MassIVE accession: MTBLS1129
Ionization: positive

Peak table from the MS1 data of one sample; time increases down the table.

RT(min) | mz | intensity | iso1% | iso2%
6.67 | 736.485 | 8.0e3 | 43 | -
6.67 | 611.295 | 4.0e3 | - | -
6.68 | 510.585 | 2.0e4 | - | -
6.68 | 594.308 | 1.2e4 | - | -
6.68 | 283.657 | 9.0e3 | - | -
6.68 | 473.263 | 5.3e3 | - | -
6.68 | 598.384 | 5.6e3 | 35 | -
6.68 | 316.631 | 5.6e3 | - | -
6.68 | 492.343 | 3.9e3 | - | -
6.69 | 360.361 | 1.1e4 | 28 | -
6.69 | 252.640 | 7.8e3 | - | -
6.69 | 766.527 | 5.7e3 | 38 | -
6.69 | 514.449 | 4.1e3 | - | -
6.69 | 482.364 | 3.8e3 | - | -
6.69 | 504.272 | 3.8e3 | - | -
6.69 | 252.643 | 8.4e3 | - | -
6.70 | 722.502 | 8.2e3 | 39 | 16
6.70 | 394.351 | 5.2e3 | - | -
6.70 | 350.325 | 2.7e4 | 21 | -
6.70 | 349.294 | 2.0e4 | - | -
6.70 | 692.459 | 7.4e3 | 37 | -
6.70 | 386.363 | 6.7e3 | 26 | -
6.70 | 345.194 | 4.4e3 | - | -
6.71 | 371.276 | 3.2e4 | 19 | -
6.71 | 151.096 | 9.3e3 | - | -
6.71 | 343.223 | 7.1e3 | 24 | -
6.71 | 246.643 | 5.5e3 | - | -
6.71 | 150.100 | 4.5e3 | - | -
6.71 | 389.219 | 4.3e3 | - | -
6.71 | 460.221 | 3.9e3 | - | -
6.72 | 251.636 | 2.4e4 | 26 | -
6.72 | 464.535 | 1.8e4 | - | -
6.72 | 487.304 | 6.0e3 | - | -
6.72 | 255.942 | 5.7e3 | - | -
6.73 | 228.233 | 1.7e4 | - | -
6.73 | 273.663 | 6.9e3 | 38 | -
6.73 | 474.294 | 2.8e4 | 22 | -
6.73 | 452.530 | 1.6e4 | - | -
6.73 | 490.262 | 1.4e4 | - | -
6.73 | 447.217 | 1.2e4 | - | -
6.73 | 678.477 | 1.1e4 | 34 | 10
6.73 | 648.431 | 6.5e3 | 39 | -
6.73 | 595.312 | 5.6e3 | 30 | -
6.73 | 280.300 | 5.5e3 | 27 | -
6.74 | 245.635 | 2.5e4 | 24 | -
6.74 | 426.357 | 7.1e3 | - | -
6.74 | 536.266 | 3.8e3 | - | -
6.74 | 496.375 | 9.5e3 | - | -
6.74 | 128.018 | 5.8e3 | - | -
6.75 | 506.352 | 6.6e3 | - | -
6.75 | 82.014 | 4.2e3 | - | -
6.75 | 634.450 | 1.2e4 | 34 | -
6.75 | 229.139 | 4.2e3 | - | -
6.75 | 413.262 | 3.8e3 | - | -
6.76 | 151.034 | 4.1e3 | - | -
6.76 | 604.410 | 5.9e3 | 36 | -
6.77 | 158.026 | 2.6e4 | - | -
6.77 | 590.426 | 1.4e4 | 30 | 6
6.77 | 115.963 | 8.4e3 | - | -
6.77 | 337.103 | 4.3e3 | 24 | -
6.77 | 604.404 | 5.9e3 | 37 | -
6.77 | 272.936 | 4.2e3 | - | -
6.78 | 214.917 | 2.2e4 | - | -
6.78 | 110.008 | 1.2e4 | - | -
6.78 | 167.012 | 8.5e3 | - | -
6.78 | 73.532 | 3.9e3 | - | -
6.78 | 494.322 | 2.7e4 | 21 | -
6.78 | 185.114 | 6.4e3 | - | -
6.79 | 142.976 | 1.8e4 | - | -
6.79 | 551.351 | 4.0e3 | 29 | -
6.79 | 547.400 | 3.9e3 | - | -
6.79 | 546.398 | 1.3e4 | 29 | -
6.79 | 512.303 | 9.3e3 | 24 | -
6.79 | 485.231 | 5.1e3 | - | -
6.79 | 229.139 | 4.4e3 | - | -
6.79 | 261.127 | 4.3e3 | - | -
6.79 | 677.334 | 3.8e3 | 43 | -
6.79 | 272.933 | 3.8e3 | - | -
6.80 | 394.270 | 1.2e4 | 26 | -
6.80 | 534.391 | 1.1e4 | 25 | -
6.80 | 287.662 | 7.4e3 | 31 | -
6.80 | 349.274 | 6.2e3 | - | -
6.80 | 239.966 | 5.5e3 | - | -
6.80 | 560.381 | 5.1e3 | 34 | -
6.80 | 112.977 | 1.0e4 | - | -
6.80 | 125.085 | 7.0e3 | - | -
6.80 | 264.644 | 5.0e3 | 36 | -
6.80 | 261.130 | 4.5e3 | - | -
6.80 | 437.193 | 3.9e3 | - | -
6.81 | 255.945 | 6.3e3 | - | -
6.81 | 82.015 | 3.8e3 | - | -
6.81 | 532.383 | 3.5e4 | - | -
6.81 | 502.371 | 7.2e3 | - | -
6.81 | 419.278 | 5.9e3 | - | -
6.81 | 134.117 | 5.1e3 | - | -
6.81 | 558.350 | 4.9e3 | - | -
6.81 | 577.520 | 4.0e3 | 44 | -
6.81 | 458.345 | 3.8e3 | - | -
6.82 | 507.283 | 8.9e3 | - | -
6.82 | 419.273 | 6.0e3 | - | -
